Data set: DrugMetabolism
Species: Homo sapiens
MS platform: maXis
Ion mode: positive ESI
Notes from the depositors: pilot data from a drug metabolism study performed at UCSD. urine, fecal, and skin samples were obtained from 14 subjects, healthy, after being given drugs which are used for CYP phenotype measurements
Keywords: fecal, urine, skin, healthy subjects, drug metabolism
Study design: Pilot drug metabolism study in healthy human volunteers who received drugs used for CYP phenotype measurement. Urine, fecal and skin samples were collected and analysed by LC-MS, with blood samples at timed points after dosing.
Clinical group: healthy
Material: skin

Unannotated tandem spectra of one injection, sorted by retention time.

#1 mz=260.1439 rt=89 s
{"mz_array": [84.0354,124.0860,125.0895,132.0610,132.0973,143.0997,144.0558,164.9096,170.9601,171.0627,171.0846,175.9855,176.9800,180.0863,181.0475,181.0935,184.9673,197.0686,198.1080,199.0663,200.9856,204.0020,213.9684,213.9937,217.0455,217.0770,218.8776,225.9924,229.2168,235.0719,242.0206,243.0249,244.1176,251.1365], "intensity_array": [19,12,49,14,57,57,22,18,20,16,43,18,14,100,11,19,18,13,36,25,21,16,15,14,14,19,12,12,13,15,14,14,30,21]}

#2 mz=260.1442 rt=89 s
{"mz_array": [86.0896,119.0505,124.0838,125.0909,126.0820,129.8503,130.0454,132.0980,138.0645,143.1015,156.0772,157.0889,162.0810,164.9073,170.1346,171.0548,171.0833,171.1712,174.9652,176.1095,179.0686,180.0561,180.0881,181.0917,198.1075,199.0670,202.9939,217.0708,231.0149,233.0588,235.0849,241.0239,243.0325,251.1379], "intensity_array": [14,7,6,5,7,7,19,35,8,50,5,7,7,7,7,10,45,8,5,10,7,17,100,30,5,9,5,12,6,5,11,9,23,6]}

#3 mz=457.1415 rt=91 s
{"mz_array": [137.0166,142.0757,143.1026,165.0867,182.0533,183.1124,184.0999,199.0367,221.0095,233.0735,235.0410,235.0836,237.0760,267.0620,297.0051,297.0349,297.0622,297.1344,299.0757,301.8255,314.8775,315.0422,316.0424,317.0432,334.0857,348.1709,354.9950,369.1280,371.0012,395.1509,411.0458,420.1386,433.0374,439.1316,443.1912,457.1460], "intensity_array": [10,5,9,10,7,7,7,9,6,6,5,10,9,7,6,15,11,6,7,13,7,100,6,12,9,7,7,8,7,7,7,9,6,5,11,24]}

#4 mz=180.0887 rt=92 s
{"mz_array": [83.0428,102.9492,107.0832,121.0504,125.0078,125.0864,135.0573,138.0513,143.0996,151.0265,154.0560,155.0320,157.0473,161.0505,162.0688,166.0679,168.0516,170.0765,170.9529,171.0819,171.9490,172.0882,180.0892], "intensity_array": [2,3,2,2,2,5,3,2,3,3,2,2,3,2,6,3,3,2,3,100,3,2,47]}

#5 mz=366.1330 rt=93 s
{"mz_array": [86.0846,143.1236,176.9153,182.9906,183.0966,207.0608,207.0941,285.1281,337.0400,347.2594,350.0332,350.4261,364.4499,366.1349], "intensity_array": [6,8,9,8,56,18,7,8,9,6,8,17,12,100]}

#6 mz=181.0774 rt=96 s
{"mz_array": [83.0447,113.9610,123.0775,141.9543,159.9684,164.9795,165.0875,171.0844,181.0799], "intensity_array": [10,18,16,9,26,19,22,65,100]}

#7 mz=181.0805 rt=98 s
{"mz_array": [111.9634,115.9967,141.9543,156.9259,159.9648,176.9454,181.0807], "intensity_array": [5,5,9,4,11,3,100]}

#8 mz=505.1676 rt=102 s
{"mz_array": [151.0041,213.0729,225.1055,233.9951,235.0916,237.0283,253.1270,255.0082,275.0690,297.0614,309.0934,323.1497,324.0995,337.1063,339.0900,347.1803,365.0532,365.1309,373.7666,382.0039,383.0870,384.1466,411.1042,417.0903,496.5948,502.6621,503.0031,505.1711], "intensity_array": [12,8,9,7,7,8,6,6,6,9,6,9,8,6,9,5,10,5,6,5,17,8,5,7,11,7,6,100]}

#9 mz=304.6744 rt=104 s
{"mz_array": [80.0700,85.0229,111.9801,125.0574,125.0856,127.0257,135.9400,137.0558,138.0534,139.0629,149.0116,167.1415,173.0856,177.0400,185.0022,189.0138,195.0417,195.0845,199.0809,228.1704,241.0789,247.0349,261.0599,264.9110,271.0954,274.1159,281.9207,285.0292,285.0728,293.1190,296.1606,296.6739,303.0661], "intensity_array": [23,9,7,8,6,11,7,100,9,7,9,8,6,7,9,6,8,6,9,9,7,11,9,6,7,7,6,9,8,10,8,11,8]}

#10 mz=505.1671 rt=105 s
{"mz_array": [97.0241,129.0982,145.0985,223.0417,223.9749,235.0976,249.0756,263.1301,267.1140,271.0730,307.0679,313.0519,315.0157,323.1181,324.8704,337.1023,338.1055,343.0972,349.1159,353.9772,358.0594,363.0641,365.0139,371.0200,374.8348,381.6788,383.0990,387.0380,397.6896,398.1639,405.0691,413.0871,426.8663,432.8038,441.2139,505.1686], "intensity_array": [2,2,2,3,2,3,4,2,3,4,3,3,2,5,4,15,5,3,3,4,2,2,4,3,3,3,6,2,3,2,3,3,2,3,3,100]}

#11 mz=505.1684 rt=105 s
{"mz_array": [97.0568,127.0188,137.0541,138.0585,163.0702,194.0800,211.0385,249.0776,261.1100,266.0217,272.9704,285.0225,289.0515,294.1717,313.1221,329.1934,337.1027,338.0937,342.0493,343.0285,344.0576,383.1060,384.1114,424.1098,434.0494,471.0605,501.2975,502.6695,503.1176,503.1649,505.1677], "intensity_array": [4,4,5,4,6,4,6,5,4,4,4,4,3,3,4,3,32,5,4,4,6,5,3,7,4,3,3,6,3,4,100]}

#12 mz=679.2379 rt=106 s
{"mz_array": [155.0300,205.9575,225.1039,227.1659,233.0777,241.0776,267.1012,337.1041,337.1543,338.0411,338.0948,338.1107,353.0567,365.1338,366.0502,366.0972,366.1411,367.1412,384.7059,387.6822,394.0647,403.9092,436.9809,456.0522,468.5680,519.0726,521.6301,522.9782,523.1714,529.0845,541.2646,547.1924,560.7000,591.1552,598.6893,623.1045], "intensity_array": [3,3,3,5,4,3,3,65,4,3,7,9,3,100,3,3,29,4,4,3,3,3,4,4,5,3,3,4,3,3,3,3,3,4,4,3]}
